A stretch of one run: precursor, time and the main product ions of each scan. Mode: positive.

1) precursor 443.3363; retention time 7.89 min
443.336 <100> 326.203 <16> 281.226 <14> 283.259 <14> 289.023 <14> 97.104 <14> 130.070 <14> 264.252 <13> 263.119 <13> 127.052 <13>
404.206 <12> 308.195 <12> 255.997 <12> 175.153 <12> 263.984 <12> 282.190 <12> 233.118 <11> 335.149 <11> 123.115 <11> 441.413 <11>
361.164 <11> 310.278 <11> 255.111 <10> 214.980 <10> 258.046 <10> 381.300 <10> 277.137 <10> 352.281 <10>

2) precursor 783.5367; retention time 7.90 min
381.263 <100> 184.073 <72> 425.267 <37> 382.266 <25> 425.216 <17> 426.214 <11> 426.271 <7> 233.113 <6> 383.267 <6> 146.981 <5>
125.001 <5> 343.229 <5> 211.132 <5> 333.735 <5> 110.885 <4> 429.315 <4> 320.278 <4> 364.170 <4> 197.046 <4> 379.273 <4>
217.113 <4> 269.164 <4> 401.261 <4> 173.036 <4> 234.117 <4> 369.091 <4> 126.004 <4> 135.113 <4>

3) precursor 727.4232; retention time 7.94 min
377.267 <100> 727.420 <72> 435.307 <26> 315.106 <23> 531.279 <11> 581.370 <11> 184.070 <10> 436.307 <8> 686.437 <7> 56.986 <6>
200.178 <6> 239.171 <6> 438.315 <6> 153.128 <6> 171.172 <6> 563.531 <6> 316.106 <5> 83.047 <5> 591.528 <5> 184.093 <5>
290.986 <5> 135.087 <5> 349.273 <5> 513.265 <5> 211.121 <5> 286.181 <5> 171.143 <5> 374.757 <5>

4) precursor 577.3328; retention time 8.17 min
379.169 <100> 384.081 <68> 407.207 <29> 104.993 <19> 215.100 <14> 265.045 <14> 381.178 <11> 211.085 <11> 380.175 <10> 233.115 <9>
407.281 <9> 149.021 <9> 385.085 <9> 247.138 <8> 313.174 <8> 117.934 <8> 479.352 <8> 87.036 <8> 160.038 <8> 379.221 <8>
390.370 <7> 409.206 <7> 265.087 <7> 577.326 <7> 120.042 <7> 415.028 <7> 330.056 <7> 409.354 <7>

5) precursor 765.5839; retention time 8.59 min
409.292 <100> 410.295 <46> 184.072 <25> 411.306 <10> 211.129 <10> 413.348 <9> 413.264 <9> 625.515 <7> 185.074 <7> 380.286 <7>
406.296 <7> 376.251 <6> 239.162 <5> 407.300 <5> 204.078 <5> 146.985 <5> 493.141 <5> 493.441 <5> 104.111 <5> 212.936 <5>
410.004 <5> 110.872 <5> 164.008 <5> 622.263 <5> 461.268 <5> 336.281 <5> 511.365 <5> 334.156 <5>

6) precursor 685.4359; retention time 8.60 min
685.433 <100> 333.246 <31> 181.138 <18> 325.264 <17> 497.279 <16> 384.286 <15> 244.122 <15> 547.464 <15> 200.859 <14> 141.109 <13>
184.074 <13> 250.150 <13> 326.205 <13> 365.224 <13> 514.431 <13> 325.154 <13> 683.403 <12> 118.085 <12> 268.880 <12> 306.243 <12>
495.125 <12> 609.396 <12> 369.098 <11> 379.285 <11> 608.419 <11> 326.170 <11> 265.167 <11> 331.262 <10>

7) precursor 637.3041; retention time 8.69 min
581.240 <100> 582.245 <42> 393.087 <32> 264.271 <16> 619.470 <15> 124.083 <14> 525.177 <12> 583.236 <11> 337.025 <11> 637.299 <11>
297.952 <10> 261.172 <10> 282.106 <10> 227.046 <9> 573.393 <9> 148.120 <9> 358.106 <9> 184.074 <9> 217.140 <9> 635.333 <9>
239.049 <8> 314.275 <8> 526.187 <8> 385.182 <8> 338.030 <8> 635.419 <8> 90.904 <8> 298.099 <8>

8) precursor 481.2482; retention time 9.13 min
481.252 <100> 425.181 <33> 141.090 <18> 440.269 <15> 275.078 <15> 316.995 <15> 151.098 <14> 292.089 <14> 236.110 <14> 250.181 <14>
309.120 <14> 123.117 <13> 138.051 <13> 326.295 <13> 195.092 <13> 331.143 <13> 312.284 <12> 228.112 <12> 405.201 <12> 125.092 <12>
268.313 <12> 337.263 <12> 231.116 <11> 219.209 <11> 293.095 <11> 403.207 <11> 298.364 <11> 351.248 <11>

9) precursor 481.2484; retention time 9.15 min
481.249 <100> 425.185 <21> 426.192 <16> 326.292 <14> 294.097 <12> 143.071 <12> 101.043 <12> 253.060 <12> 224.926 <11> 380.462 <11>
324.188 <11> 95.081 <11> 461.418 <11> 214.086 <11> 284.123 <11> 265.070 <10> 242.285 <10> 394.935 <10> 405.201 <10> 165.104 <9>
337.208 <9> 170.027 <9> 225.045 <9> 399.174 <9> 111.083 <9> 198.083 <9> 366.175 <9> 439.281 <9>

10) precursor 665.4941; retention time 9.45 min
665.497 <100> 495.270 <31> 607.389 <28> 496.268 <24> 551.330 <24> 663.493 <19> 248.120 <18> 353.177 <18> 440.281 <17> 169.863 <17>
353.231 <16> 355.245 <16> 460.769 <15> 137.058 <15> 290.210 <15> 260.161 <14> 263.251 <14> 304.190 <14> 115.085 <13> 663.451 <13>
189.123 <13> 282.282 <13> 208.202 <12> 503.504 <12> 622.025 <12> 182.892 <12> 219.106 <12> 314.286 <12>

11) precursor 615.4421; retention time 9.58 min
615.441 <100> 613.341 <21> 293.195 <15> 287.174 <13> 403.167 <13> 583.572 <13> 111.113 <13> 228.987 <12> 612.602 <12> 524.371 <12>
115.076 <12> 210.189 <12> 220.034 <12> 264.278 <12> 335.218 <12> 113.060 <12> 283.263 <12> 613.437 <12> 106.846 <11> 304.084 <11>
282.273 <11> 363.199 <11> 371.156 <11> 82.955 <11> 276.155 <11> 175.148 <10> 440.920 <10> 175.129 <10>

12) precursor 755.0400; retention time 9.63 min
184.073 <100> 186.121 <72> 117.090 <42> 233.168 <37> 409.306 <31> 175.134 <30> 215.142 <28> 260.164 <26> 369.278 <23> 752.512 <21>
242.285 <21> 116.978 <20> 568.553 <18> 331.227 <18> 753.487 <18> 354.285 <18> 157.117 <17> 262.191 <17> 429.272 <17> 739.588 <17>
65.888 <17> 421.303 <16> 335.313 <16> 753.538 <16> 95.087 <15> 600.510 <15> 356.217 <15> 236.223 <15>

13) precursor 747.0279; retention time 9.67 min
605.548 <100> 184.073 <94> 117.090 <53> 606.552 <52> 233.173 <39> 603.532 <29> 186.123 <28> 215.145 <25> 291.215 <20> 604.535 <18>
108.087 <14> 175.134 <12> 608.563 <12> 251.239 <12> 444.815 <12> 184.139 <11> 737.483 <11> 218.001 <11> 144.157 <10> 131.032 <10>
196.107 <10> 121.098 <10> 159.136 <10> 389.260 <10> 407.291 <10> 745.507 <10> 99.086 <10> 157.096 <10>

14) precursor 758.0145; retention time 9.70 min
184.074 <100> 185.076 <12> 117.090 <11> 186.128 <9> 620.529 <8> 619.533 <8> 661.610 <7> 273.187 <7> 251.980 <7> 175.131 <7>
255.152 <6> 738.632 <6> 215.140 <6> 115.074 <5> 577.571 <5> 101.005 <5> 244.161 <5> 368.236 <5> 183.832 <5> 614.478 <5>
173.120 <5> 573.489 <5> 601.517 <5> 644.435 <5> 103.079 <5> 271.193 <4> 755.013 <4> 201.130 <4>

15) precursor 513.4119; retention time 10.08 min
513.412 <100> 283.266 <20> 237.172 <14> 457.286 <14> 99.120 <12> 159.066 <11> 160.068 <11> 365.875 <11> 397.373 <11> 100.078 <11>
253.228 <11> 276.162 <11> 147.069 <11> 318.207 <11> 511.362 <11> 286.185 <10> 369.393 <10> 387.201 <10> 424.394 <10> 107.081 <10>
175.013 <10> 226.102 <10> 381.820 <10> 258.148 <9> 338.286 <9> 428.376 <9> 165.163 <9> 138.051 <9>

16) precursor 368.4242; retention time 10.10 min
368.424 <100> 324.322 <22> 188.074 <15> 289.787 <15> 95.089 <14> 166.987 <14> 184.074 <14> 174.057 <13> 181.079 <13> 133.107 <12>
175.148 <12> 258.145 <12> 310.320 <11> 242.113 <11> 306.313 <11> 217.066 <10> 270.179 <10> 139.076 <10> 169.083 <10> 268.300 <10>
93.070 <9> 175.055 <9> 366.317 <9> 197.999 <6> 324.256 <6> 197.893 <5>

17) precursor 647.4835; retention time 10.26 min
647.484 <100> 264.268 <46> 262.251 <36> 265.273 <34> 282.278 <30> 263.259 <29> 645.426 <27> 211.090 <25> 644.501 <25> 292.298 <21>
645.467 <19> 220.102 <18> 201.226 <16> 217.796 <16> 340.300 <16> 275.205 <15> 215.172 <14> 280.263 <14> 633.656 <14> 264.314 <14>
335.213 <14> 403.315 <14> 603.617 <14> 619.624 <14> 442.512 <13> 353.270 <13> 643.618 <13> 208.042 <13>

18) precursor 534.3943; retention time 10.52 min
282.279 <100> 299.305 <26> 281.295 <17> 283.283 <9> 121.064 <6> 300.308 <3> 122.070 <3> 310.314 <2> 254.248 <2> 516.379 <2>
160.073 <2> 532.384 <2> 396.327 <2> 45.954 <1> 88.074 <1> 534.393 <1> 255.250 <1> 271.301 <1> 103.049 <1> 123.082 <1>
104.082 <1> 532.519 <1> 99.041 <1> 281.239 <1> 305.177 <1> 231.863 <1> 254.272 <1> 292.229 <1>

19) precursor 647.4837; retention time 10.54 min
647.487 <100> 335.221 <32> 264.269 <32> 313.270 <16> 392.263 <10> 262.254 <9> 507.382 <9> 251.264 <9> 184.895 <8> 645.462 <8>
211.083 <8> 645.601 <8> 608.401 <8> 588.399 <8> 336.224 <7> 630.617 <7> 632.629 <7> 372.248 <7> 301.158 <7> 314.283 <7>
588.561 <7> 524.467 <7> 157.119 <6> 292.307 <6> 615.435 <6> 587.557 <6> 624.805 <6> 122.061 <6>

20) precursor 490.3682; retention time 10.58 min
490.369 <100> 405.330 <17> 433.323 <16> 451.333 <15> 488.414 <11> 434.333 <11> 207.214 <10> 380.305 <9> 406.326 <9> 185.125 <9>
109.112 <8> 472.349 <8> 487.363 <8> 450.982 <8> 185.152 <7> 91.050 <7> 107.967 <7> 120.040 <7> 200.069 <7> 213.087 <7>
255.148 <7> 159.121 <7> 184.080 <7> 452.347 <7> 216.095 <7> 224.101 <7> 354.347 <7> 233.227 <7>

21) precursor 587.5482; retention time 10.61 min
587.548 <100> 306.174 <13> 187.159 <12> 545.354 <12> 568.587 <11> 444.655 <11> 545.500 <10> 419.286 <10> 195.001 <10> 472.297 <10>
125.099 <9> 542.399 <9> 131.099 <9> 297.060 <9> 335.313 <9> 359.296 <9> 419.144 <9> 419.238 <9> 585.538 <9> 282.293 <9>
288.219 <9> 213.017 <8> 412.860 <8> 425.386 <8> 416.316 <8> 459.387 <8> 480.345 <8> 581.413 <8>

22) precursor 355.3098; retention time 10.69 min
355.311 <100> 159.090 <16> 171.093 <14> 120.043 <13> 340.300 <13> 173.102 <9> 91.052 <8> 158.083 <8> 144.085 <7> 108.077 <7>
172.096 <7> 184.075 <7> 146.080 <7> 106.067 <7> 327.234 <7> 204.039 <6> 142.942 <6> 80.949 <6> 340.373 <6> 298.250 <5>
310.352 <5> 203.131 <5> 256.207 <5> 161.098 <4> 130.063 <4> 143.055 <4> 279.153 <4> 312.316 <4>

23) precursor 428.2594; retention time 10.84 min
428.259 <100> 137.006 <26> 410.256 <25> 292.258 <23> 246.059 <21> 400.265 <18> 107.050 <13> 165.091 <12> 193.018 <12> 217.045 <12>
283.353 <12> 255.075 <11> 119.081 <11> 190.034 <11> 322.197 <11> 203.035 <10> 244.035 <10> 325.263 <10> 81.054 <10> 385.238 <10>
179.105 <10> 223.090 <10> 153.020 <9> 324.331 <9> 226.952 <9> 324.356 <9> 176.019 <9> 244.075 <9>

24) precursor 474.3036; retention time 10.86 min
210.058 <100> 190.033 <97> 474.302 <30> 471.326 <19> 211.062 <17> 120.046 <14> 472.331 <13> 266.272 <13> 192.046 <12> 208.053 <12>
428.330 <12> 272.002 <10> 147.084 <10> 247.091 <9> 260.145 <9> 343.214 <9> 279.787 <8> 289.084 <8> 421.357 <8> 149.157 <8>
163.023 <8> 191.032 <8> 190.991 <7> 436.361 <7> 430.988 <7> 418.977 <7> 184.079 <6> 281.139 <6>

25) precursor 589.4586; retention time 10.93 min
587.547 <100> 587.601 <21> 455.238 <13> 389.287 <12> 310.308 <12> 221.259 <11> 573.445 <11> 505.319 <11> 587.475 <11> 110.105 <11>
264.262 <10> 363.172 <10> 304.156 <10> 242.104 <9> 513.351 <9> 249.041 <9> 257.073 <9> 291.162 <9> 346.218 <9> 471.424 <9>
535.311 <9> 583.399 <9> 190.917 <8> 193.084 <8> 313.275 <8> 151.154 <8> 125.117 <8> 229.014 <8>

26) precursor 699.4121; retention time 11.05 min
699.412 <100> 184.073 <36> 631.488 <8> 99.083 <7> 632.484 <7> 90.976 <6> 184.102 <6> 443.231 <6> 422.267 <6> 413.219 <5>
589.301 <5> 630.487 <5> 660.464 <5> 476.410 <5> 124.995 <5> 605.552 <5> 674.257 <5> 695.995 <5> 686.566 <5> 288.201 <5>
330.214 <5> 679.448 <5> 166.097 <5> 185.157 <5> 183.823 <4> 283.283 <4> 313.307 <4> 117.094 <4>

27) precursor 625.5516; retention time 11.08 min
622.025 <100> 115.086 <49> 393.973 <25> 369.313 <25> 623.035 <25> 625.557 <25> 352.284 <23> 349.281 <22> 351.306 <22> 540.003 <20>
623.354 <19> 624.029 <19> 370.318 <18> 333.291 <16> 385.338 <15> 289.947 <14> 340.135 <14> 259.011 <14> 340.359 <13> 314.269 <13>
264.268 <13> 622.547 <12> 81.065 <12> 337.818 <12> 150.100 <12> 372.333 <12> 133.098 <12> 335.262 <12>

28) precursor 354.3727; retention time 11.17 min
354.371 <100> 186.192 <13> 93.033 <11> 352.370 <11> 93.067 <11> 270.274 <11> 310.331 <11> 102.088 <11> 124.997 <10> 125.012 <9>
265.281 <9> 97.064 <9> 116.113 <9> 228.227 <8> 264.272 <8> 272.150 <8> 107.083 <7> 298.309 <7> 226.099 <6> 343.092 <6>
189.043 <5>

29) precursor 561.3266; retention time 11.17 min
561.323 <100> 559.384 <64> 559.512 <32> 282.282 <19> 310.307 <17> 515.262 <16> 151.076 <15> 264.271 <14> 124.085 <12> 126.093 <12>
516.328 <12> 559.577 <11> 340.843 <10> 193.083 <10> 309.327 <10> 371.359 <10> 264.239 <10> 212.090 <9> 556.911 <9> 284.241 <9>
385.090 <9> 226.877 <8> 306.278 <8> 293.300 <8> 462.439 <8> 282.959 <8> 315.267 <8> 499.301 <8>

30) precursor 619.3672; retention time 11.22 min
619.366 <100> 540.013 <27> 617.508 <19> 264.268 <17> 616.596 <17> 335.091 <16> 288.207 <15> 476.449 <15> 353.969 <14> 455.989 <14>
123.997 <13> 187.140 <13> 263.255 <13> 109.102 <13> 363.252 <12> 196.060 <12> 367.192 <12> 559.588 <12> 617.584 <12> 262.257 <11>
392.030 <11> 413.972 <11> 186.993 <11> 351.990 <11> 607.884 <11> 285.956 <11> 319.215 <11> 465.140 <11>

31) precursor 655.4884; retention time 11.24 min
655.493 <100> 260.165 <18> 339.290 <13> 120.969 <13> 276.152 <13> 97.101 <12> 597.394 <12> 151.959 <12> 201.167 <12> 262.223 <12>
87.043 <11> 228.079 <11> 264.271 <11> 596.367 <11> 653.477 <10> 373.229 <10> 485.355 <10> 590.368 <10> 612.598 <10> 297.280 <10>
501.364 <10> 266.266 <9> 307.173 <9> 487.038 <9> 379.280 <9> 503.178 <9> 546.411 <8> 243.070 <8>

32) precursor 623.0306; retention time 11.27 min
623.026 <100> 369.312 <59> 115.085 <53> 351.299 <53> 620.366 <26> 540.010 <26> 619.448 <26> 478.973 <22> 477.256 <21> 620.435 <21>
620.492 <21> 621.457 <20> 269.069 <20> 157.120 <19> 455.989 <19> 149.089 <18> 284.797 <18> 351.065 <18> 433.029 <18> 212.092 <18>
608.535 <18> 264.270 <18> 352.280 <18> 589.484 <17> 286.359 <17> 141.064 <17> 282.283 <16> 239.233 <16>

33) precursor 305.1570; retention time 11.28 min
175.062 <100> 188.068 <43> 147.066 <41> 146.062 <33> 91.053 <22> 177.073 <18> 286.184 <16> 132.079 <15> 92.056 <15> 235.167 <15>
176.070 <14> 157.047 <14> 133.041 <14> 189.077 <14> 199.100 <14> 186.054 <13> 138.100 <13> 203.086 <13> 170.063 <13> 172.059 <13>
246.101 <13> 202.085 <12> 200.066 <12> 130.065 <12> 173.075 <12> 199.063 <12> 287.208 <11> 80.961 <11>

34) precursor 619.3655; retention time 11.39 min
619.365 <100> 540.003 <45> 115.085 <26> 558.006 <25> 616.574 <20> 264.267 <18> 617.415 <18> 606.320 <17> 491.165 <16> 413.971 <16>
475.995 <16> 617.581 <16> 333.956 <15> 111.119 <15> 179.068 <15> 236.077 <15> 311.284 <15> 195.114 <15> 288.999 <14> 566.597 <14>
110.956 <13> 317.214 <13> 391.966 <13> 440.060 <13> 573.146 <13> 617.537 <13> 331.956 <13> 262.252 <13>

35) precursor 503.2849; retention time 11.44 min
503.283 <100> 457.280 <27> 501.378 <22> 384.003 <19> 161.144 <18> 211.098 <17> 179.172 <16> 230.056 <16> 483.408 <15> 500.443 <14>
349.176 <14> 105.070 <13> 206.111 <13> 367.245 <13> 201.026 <12> 192.944 <12> 211.072 <12> 458.270 <12> 500.523 <12> 501.462 <11>
339.201 <11> 380.392 <11> 215.181 <11> 218.927 <11> 371.171 <11> 165.092 <10> 240.268 <10> 333.234 <10>

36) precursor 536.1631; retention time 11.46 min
299.061 <100> 282.282 <51> 262.253 <36> 281.298 <36> 282.052 <27> 299.303 <25> 149.046 <22> 280.264 <21> 417.041 <21> 533.414 <19>
453.791 <18> 167.053 <18> 264.270 <18> 344.969 <18> 415.033 <17> 355.067 <17> 503.111 <15> 205.196 <15> 263.260 <15> 252.272 <15>
299.130 <15> 221.089 <14> 507.824 <14> 300.302 <14> 150.040 <14> 207.031 <14> 300.061 <14> 191.123 <14>

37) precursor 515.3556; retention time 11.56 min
515.354 <100> 120.079 <15> 101.071 <15> 212.110 <14> 149.138 <12> 455.001 <12> 471.814 <12> 256.271 <12> 287.201 <11> 349.028 <11>
285.822 <11> 453.781 <11> 513.408 <11> 479.296 <10> 471.779 <10> 498.467 <10> 495.829 <10> 185.084 <10> 427.266 <9> 273.102 <9>
449.211 <9> 368.152 <9> 432.971 <8> 373.154 <8> 473.283 <8> 473.322 <8> 123.111 <8> 470.312 <8>

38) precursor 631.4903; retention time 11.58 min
631.487 <100> 629.476 <38> 313.265 <29> 629.376 <23> 373.283 <17> 117.066 <17> 321.244 <16> 125.092 <15> 585.395 <15> 87.042 <14>
97.101 <13> 246.229 <13> 375.255 <13> 337.263 <13> 211.086 <13> 213.020 <13> 199.032 <12> 374.237 <12> 319.233 <12> 355.193 <12>
277.217 <11> 314.281 <11> 585.028 <11> 629.275 <11> 255.161 <11> 378.259 <11> 437.304 <11> 261.326 <11>

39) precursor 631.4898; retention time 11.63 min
631.491 <100> 377.263 <16> 629.377 <16> 211.095 <13> 319.222 <12> 317.209 <12> 349.061 <11> 629.469 <11> 406.988 <10> 351.246 <10>
95.085 <9> 293.202 <9> 343.903 <9> 317.243 <9> 137.077 <9> 531.960 <9> 569.431 <9> 337.282 <9> 288.196 <9> 375.240 <9>
499.368 <8> 313.273 <8> 321.235 <8> 378.255 <8> 598.574 <8> 531.377 <8> 373.231 <8> 398.269 <8>

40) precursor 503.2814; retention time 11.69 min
503.281 <100> 501.336 <27> 457.278 <26> 301.048 <18> 90.978 <17> 357.253 <17> 370.345 <15> 105.066 <15> 168.008 <15> 278.141 <14>
357.054 <14> 400.243 <14> 500.515 <14> 248.064 <14> 312.197 <14> 458.306 <14> 275.119 <13> 462.358 <13> 198.019 <12> 368.251 <12>
460.432 <12> 252.985 <11> 275.027 <11> 501.525 <10> 487.385 <10> 379.989 <9> 484.484 <9> 312.724 <9>

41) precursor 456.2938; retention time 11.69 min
456.292 <100> 120.046 <34> 137.008 <27> 246.059 <17> 204.064 <16> 293.232 <15> 95.083 <14> 170.964 <14> 341.093 <14> 262.143 <14>
247.075 <13> 411.284 <13> 123.027 <13> 439.286 <13> 181.093 <13> 242.067 <13> 191.035 <12> 188.107 <12> 139.006 <11> 146.987 <10>
256.080 <10> 360.371 <10> 404.230 <10> 428.327 <10> 217.057 <9> 366.145 <9> 454.658 <9> 321.306 <9>

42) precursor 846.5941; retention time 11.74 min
260.165 <100> 261.168 <11> 258.149 <10> 367.184 <5> 844.549 <5> 106.949 <5> 233.175 <5> 235.000 <4> 744.081 <4> 145.094 <4>
139.149 <4> 506.331 <4> 706.598 <4> 158.969 <4> 259.162 <4> 359.138 <4> 260.097 <4> 843.752 <4> 184.080 <4> 170.964 <3>
226.952 <3> 262.169 <3> 158.018 <3> 219.958 <3> 474.335 <3> 475.322 <3> 530.265 <3> 258.241 <3>

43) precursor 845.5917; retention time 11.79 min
260.166 <100> 261.166 <31> 258.155 <14> 243.095 <10> 601.354 <10> 731.602 <10> 783.572 <9> 158.966 <9> 260.241 <9> 781.620 <9>
255.190 <8> 262.179 <8> 184.069 <8> 212.096 <8> 242.853 <8> 243.892 <8> 261.201 <8> 637.475 <8> 208.891 <7> 843.541 <7>
843.588 <7> 352.994 <7> 576.516 <7> 531.309 <7> 197.194 <7> 242.284 <7> 570.912 <7> 381.727 <7>

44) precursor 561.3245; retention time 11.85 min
561.326 <100> 559.383 <58> 515.317 <27> 559.514 <16> 282.278 <15> 558.916 <11> 281.302 <11> 149.130 <10> 137.137 <10> 557.113 <9>
295.196 <9> 121.103 <9> 465.260 <8> 174.034 <8> 260.161 <8> 293.276 <8> 177.168 <8> 256.153 <8> 558.831 <7> 309.054 <7>
555.968 <7> 206.111 <7> 210.077 <7> 430.068 <7> 288.165 <6> 310.306 <6> 463.264 <6> 487.327 <6>

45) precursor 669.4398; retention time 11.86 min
669.443 <100> 667.565 <21> 137.130 <15> 279.229 <15> 262.249 <14> 282.293 <14> 145.087 <14> 275.198 <14> 474.317 <14> 475.326 <13>
157.074 <13> 232.908 <13> 184.893 <13> 666.362 <12> 291.302 <12> 293.205 <12> 666.481 <12> 129.982 <12> 667.425 <12> 233.910 <11>
349.065 <11> 146.910 <11> 283.253 <11> 558.526 <11> 558.935 <11> 661.384 <11> 311.294 <11> 333.993 <11>

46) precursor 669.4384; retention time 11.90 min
669.439 <100> 87.044 <35> 211.086 <20> 341.305 <17> 367.279 <16> 257.092 <15> 547.559 <14> 261.156 <14> 459.047 <14> 298.893 <14>
229.149 <14> 536.328 <13> 203.939 <12> 386.218 <12> 604.516 <12> 251.037 <12> 653.484 <12> 667.451 <12> 200.125 <12> 315.302 <12>
586.447 <12> 243.101 <12> 555.678 <12> 203.128 <11> 364.340 <11> 551.492 <11> 546.471 <11> 648.584 <11>

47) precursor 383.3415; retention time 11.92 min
383.341 <100> 171.092 <12> 158.081 <9> 341.144 <7> 170.084 <6> 324.323 <6> 299.240 <5> 336.384 <5> 195.117 <5> 181.824 <5>
198.898 <5> 339.897 <5> 158.973 <4> 269.197 <4> 184.128 <4> 185.101 <4> 350.090 <4> 119.955 <4> 105.068 <4> 223.094 <4>
341.192 <4> 369.870 <4> 211.092 <4> 349.065 <4> 352.285 <4> 381.168 <4> 159.096 <3> 172.107 <3>

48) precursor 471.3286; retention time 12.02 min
471.328 <100> 469.380 <22> 363.176 <14> 285.129 <12> 450.066 <11> 427.282 <11> 119.060 <9> 451.180 <8> 289.002 <7> 343.892 <7>
469.467 <7> 431.178 <6> 318.167 <6> 283.273 <5>

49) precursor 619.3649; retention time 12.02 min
619.364 <100> 540.010 <85> 597.804 <29> 228.990 <26> 87.043 <25> 137.070 <25> 149.130 <24> 238.741 <24> 425.172 <24> 475.987 <24>
455.987 <23> 306.318 <23> 335.251 <23> 349.287 <23> 467.836 <23> 579.119 <23> 553.014 <23> 115.091 <22> 616.580 <22> 131.083 <21>
133.096 <21> 211.087 <21> 291.224 <20> 491.314 <20> 573.352 <20> 331.958 <19> 617.413 <19> 378.216 <19>

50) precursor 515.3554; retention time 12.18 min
515.355 <100> 469.312 <22> 231.959 <22> 312.288 <19> 122.061 <17> 471.230 <17> 292.195 <16> 219.059 <16> 318.802 <15> 371.159 <14>
512.269 <14> 397.277 <14> 128.056 <14> 168.008 <14> 513.512 <14> 206.088 <13> 485.486 <13> 363.779 <13> 395.149 <13> 268.307 <13>
459.242 <13> 513.417 <13> 258.947 <12> 275.178 <12> 274.179 <12> 283.263 <12> 246.142 <11> 416.324 <11>

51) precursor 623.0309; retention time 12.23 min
369.313 <100> 351.300 <93> 607.535 <49> 239.233 <41> 621.401 <40> 387.325 <38> 620.373 <37> 115.088 <36> 623.028 <34> 370.226 <30>
600.520 <30> 322.198 <29> 619.358 <29> 205.110 <28> 401.405 <27> 267.156 <26> 621.499 <26> 185.149 <26> 220.211 <25> 323.094 <25>
159.076 <25> 185.951 <25> 352.296 <25> 477.991 <24> 620.611 <24> 179.081 <24> 199.167 <24> 233.916 <24>

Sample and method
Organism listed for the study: Homo sapiens
Mass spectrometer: maXis
Preparation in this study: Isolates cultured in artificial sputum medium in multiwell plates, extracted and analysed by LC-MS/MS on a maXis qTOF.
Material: culture
Medium: artificial sputum medium
Project: CF Strains ASM Media
